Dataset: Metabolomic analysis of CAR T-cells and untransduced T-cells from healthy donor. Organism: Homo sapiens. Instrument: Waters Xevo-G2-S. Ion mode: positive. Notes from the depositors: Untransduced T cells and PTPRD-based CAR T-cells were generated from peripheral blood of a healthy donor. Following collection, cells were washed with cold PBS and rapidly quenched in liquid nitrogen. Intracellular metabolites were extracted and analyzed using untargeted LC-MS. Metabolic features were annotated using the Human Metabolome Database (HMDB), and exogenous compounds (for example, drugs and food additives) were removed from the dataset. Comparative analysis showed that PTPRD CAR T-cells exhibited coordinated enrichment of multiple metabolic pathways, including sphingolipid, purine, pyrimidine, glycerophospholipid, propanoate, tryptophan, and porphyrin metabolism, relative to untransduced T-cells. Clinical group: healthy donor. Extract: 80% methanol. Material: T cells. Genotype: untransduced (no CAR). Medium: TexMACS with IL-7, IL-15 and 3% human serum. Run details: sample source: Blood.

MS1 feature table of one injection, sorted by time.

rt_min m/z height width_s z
17.20 619.489 1.4e6 17 1
17.20 658.564 5.7e5 29 1
17.20 635.465 3.2e5 19 -
17.20 679.494 3.0e5 31 1
17.21 663.518 1.2e6 17 1
17.21 707.548 9.4e5 28 -
17.21 751.577 6.8e5 28 1
17.21 795.607 5.0e5 27 1
17.21 746.624 3.5e5 28 1
17.21 839.637 3.1e5 27 1
17.23 282.303 2.8e7 4 1
17.23 563.598 2.2e6 5 1
17.23 265.274 1.6e6 4 1
17.23 524.414 1.3e6 7 1
17.23 282.602 7.7e5 5 -
17.23 247.261 7.4e5 4 1
17.23 366.261 3.6e5 5 1
17.23 694.728 3.5e5 5 1
17.23 546.401 3.0e5 5 -
17.26 482.363 3.6e5 5 1
17.28 350.284 3.0e5 6 2
17.29 415.271 3.7e5 5 1
17.35 376.349 8.1e5 5 1
17.35 354.365 3.5e5 4 -
17.36 270.300 8.0e5 4 -
17.36 271.299 3.6e5 5 1
17.36 383.359 3.0e5 13 1
17.43 369.326 5.3e5 12 1
17.43 359.334 3.3e5 6 1
17.45 413.355 9.9e5 11 1
17.48 457.386 1.2e6 13 1
17.50 501.415 9.2e5 13 1
17.50 545.445 7.1e5 13 1
17.50 489.441 4.7e5 5 1
17.50 540.489 3.5e5 14 1
17.50 436.433 2.9e5 11 1
17.52 589.476 6.5e5 13 1
17.52 633.506 5.4e5 13 1
17.52 677.535 4.4e5 13 1
17.52 435.428 3.7e5 4 -
17.52 584.520 3.2e5 13 1
17.52 628.550 3.0e5 13 1
17.55 408.341 1.4e6 4 1
17.55 228.213 8.6e5 4 1
17.55 242.230 8.6e5 4 1
17.55 424.315 5.9e5 4 1
17.55 250.197 5.9e5 4 -
17.55 431.419 4.1e5 4 -
17.55 771.708 3.7e5 3 -
17.55 266.192 3.6e5 4 -
17.55 226.197 2.7e5 4 -
17.55 362.332 2.6e5 3 1
17.64 935.609 2.9e5 4 1
17.67 766.529 7.6e5 8 1
17.67 788.511 3.8e5 8 1
17.71 228.213 5.2e5 5 1
17.71 408.341 4.5e5 5 1
17.71 250.197 3.5e5 5 -
17.71 424.315 2.9e5 5 -
17.71 242.230 2.7e5 5 -
17.71 244.209 2.7e5 5 -
17.72 708.566 5.0e5 31 1
17.74 468.456 4.5e5 8 1
17.77 721.564 3.4e5 6 1
17.77 765.594 2.9e5 5 -
17.79 284.316 4.3e5 8 1
17.84 685.491 7.7e5 22 1
17.84 810.665 6.0e5 19 1
17.84 367.311 4.4e5 4 -
17.84 283.286 3.4e5 10 -
17.84 771.585 2.7e5 4 1
17.84 891.638 2.6e5 5 1
17.86 760.647 1.2e6 42 1
17.86 664.512 4.7e5 21 1
17.86 458.981 3.7e5 22 1
17.86 603.595 3.4e5 6 1
17.86 357.175 2.9e5 44 1
17.86 727.552 2.7e5 4 1
17.86 473.436 2.6e5 8 1
17.86 395.251 2.6e5 7 1
17.88 411.341 4.4e5 5 -
17.88 845.667 3.3e5 7 1
17.91 455.370 8.8e5 5 1
17.93 499.401 9.5e5 5 1
17.95 543.431 8.9e5 4 1
17.95 807.608 3.3e5 5 -
17.96 587.461 6.5e5 6 1
17.96 675.521 6.1e5 5 1
17.96 631.491 6.0e5 5 1
17.96 719.550 5.5e5 6 1
17.96 763.578 4.2e5 5 1
18.01 284.317 2.0e6 5 1
18.04 801.636 3.9e5 8 -
18.04 802.651 2.9e5 11 1
18.10 469.367 9.0e5 10 1
18.10 447.382 3.2e5 11 1
18.16 310.335 2.3e6 4 1
18.22 757.605 4.6e5 7 1
18.27 443.304 4.3e5 6 1
18.27 199.150 3.1e5 6 2
18.27 219.665 2.8e5 6 2
18.40 336.352 2.7e5 5 1
18.42 713.575 4.6e5 8 1
18.51 469.367 2.7e6 9 1
18.51 447.383 8.2e5 9 1
18.51 485.342 4.8e5 9 1
18.51 492.445 3.6e5 8 1
18.51 915.743 3.5e5 6 1
18.63 669.543 3.2e5 8 1
18.73 413.300 7.3e6 7 1
18.73 391.315 1.3e6 7 1
18.73 803.609 8.5e5 6 1
18.73 436.377 5.0e5 6 1
18.73 413.500 3.2e5 4 -
18.73 716.520 2.9e5 5 2
18.76 429.274 8.8e5 6 1
18.76 672.490 4.7e5 6 2
18.76 694.509 4.0e5 6 2
18.76 149.035 3.7e5 7 -
18.76 670.008 3.2e5 6 2
18.78 628.459 5.6e5 6 2
18.78 647.993 3.9e5 5 2
18.78 625.978 3.8e5 6 2
18.78 650.978 3.8e5 5 2
18.79 606.447 6.1e5 4 2
18.79 603.963 4.0e5 5 2
18.79 693.514 2.6e5 6 -
18.81 584.432 5.4e5 5 2
18.81 562.418 5.3e5 5 2
18.81 581.948 4.0e5 5 2
18.81 559.933 3.5e5 5 2
18.81 783.638 3.4e5 6 1
18.83 540.402 4.6e5 5 2
18.83 537.919 3.1e5 5 2
18.83 1057.806 2.8e5 5 1
18.84 393.330 1.8e7 5 1
18.84 763.668 1.7e6 5 1
18.84 371.345 1.7e6 5 1
18.84 409.304 1.1e6 6 1
18.84 416.407 8.9e5 6 1
18.84 259.210 4.5e5 5 1
18.84 518.387 4.2e5 4 2
18.84 393.684 4.0e5 4 -
18.84 455.304 3.5e5 5 1
18.84 1013.775 3.0e5 6 1
18.84 515.904 2.6e5 5 2
18.86 496.370 3.6e5 5 2
18.86 925.718 3.5e5 5 1
18.86 969.747 3.4e5 5 1
18.88 881.688 3.8e5 5 1
18.88 474.357 2.8e5 4 -
18.88 876.731 2.8e5 5 1
18.90 837.659 4.2e5 6 1
18.90 832.700 2.9e5 6 1
18.91 793.629 3.9e5 5 1
18.91 749.599 3.8e5 5 1
18.91 788.675 2.6e5 5 1
18.93 705.570 3.8e5 6 1
18.95 661.542 3.1e5 5 1
18.95 617.510 2.7e5 5 1
19.22 553.434 1.7e6 16 1
19.22 786.665 5.0e5 66 1
19.27 427.402 5.0e5 7 1
19.30 537.437 4.0e5 16 1
19.30 447.380 3.1e5 54 -
19.51 338.369 6.0e6 5 1
19.51 675.731 5.7e5 5 1
20.02 441.333 8.8e5 36 1
20.02 419.349 2.6e5 33 1
20.17 139.999 4.4e5 30 1
20.29 214.934 8.6e5 12 1
20.29 162.986 5.1e5 19 1
20.29 255.963 2.6e5 12 1
20.31 125.996 2.6e6 14 1
20.31 167.025 2.7e5 16 1
20.33 144.008 3.4e5 14 -
20.36 149.964 3.7e5 8 1
20.49 158.015 2.8e5 15 -
20.51 578.013 1.0e6 9 1
20.66 127.989 1.1e6 25 -
20.73 131.940 6.3e5 8 1
20.73 172.990 5.7e5 35 -
20.77 158.964 3.4e5 9 -
20.78 142.975 5.1e5 34 -
20.78 241.902 4.9e5 13 1
20.78 126.979 4.0e5 44 -
20.82 182.998 3.0e5 31 -
20.84 141.970 4.1e6 29 -
20.84 128.961 1.7e6 43 1
20.84 113.973 1.2e6 29 1
20.84 159.981 3.2e5 31 -
20.85 287.911 2.6e5 22 1
